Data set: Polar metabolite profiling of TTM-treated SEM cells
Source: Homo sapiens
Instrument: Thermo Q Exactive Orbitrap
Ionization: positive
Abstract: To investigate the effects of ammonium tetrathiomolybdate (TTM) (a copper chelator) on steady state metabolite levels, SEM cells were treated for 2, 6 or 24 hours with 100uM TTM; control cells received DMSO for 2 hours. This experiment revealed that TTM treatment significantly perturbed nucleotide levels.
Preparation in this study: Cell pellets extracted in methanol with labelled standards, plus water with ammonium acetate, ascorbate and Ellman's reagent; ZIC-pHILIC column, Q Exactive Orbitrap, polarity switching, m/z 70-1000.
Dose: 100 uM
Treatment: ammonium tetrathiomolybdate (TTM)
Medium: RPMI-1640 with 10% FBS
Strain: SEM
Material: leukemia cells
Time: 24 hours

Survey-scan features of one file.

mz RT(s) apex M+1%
250.949 1107 2.8e5 -
128.940 1107 2.5e5 -
168.954 1107 2.5e5 -
253.932 1107 2.1e5 -
718.834 1107 1.8e5 -
256.059 1107 1.6e5 -
164.007 1107 1.5e5 -
229.142 1107 1.4e5 -
77.641 1107 9.7e4 -
105.043 1108 4.3e5 -
194.115 1108 4.0e5 -
425.288 1108 3.4e5 -
510.852 1108 3.0e5 -
252.026 1108 1.9e5 -
634.821 1109 8.5e5 -
499.829 1109 7.3e5 -
488.843 1109 6.2e5 -
740.786 1109 5.9e5 -
866.762 1109 5.7e5 -
625.790 1109 5.3e5 -
932.706 1109 5.3e5 -
699.797 1109 5.1e5 46
320.905 1109 4.6e5 -
234.902 1109 3.9e5 -
677.314 1109 3.8e5 122
497.857 1109 3.7e5 -
356.914 1109 3.6e5 -
908.748 1109 3.2e5 -
572.806 1109 3.0e5 -
773.758 1109 3.0e5 -
422.886 1109 3.0e5 -
711.757 1109 2.6e5 -
542.323 1109 2.4e5 -
792.296 1109 2.3e5 -
827.744 1109 2.3e5 -
421.871 1109 2.2e5 -
752.277 1109 1.8e5 -
250.178 1109 1.6e5 -
685.830 1110 8.9e5 -
302.906 1110 8.7e5 -
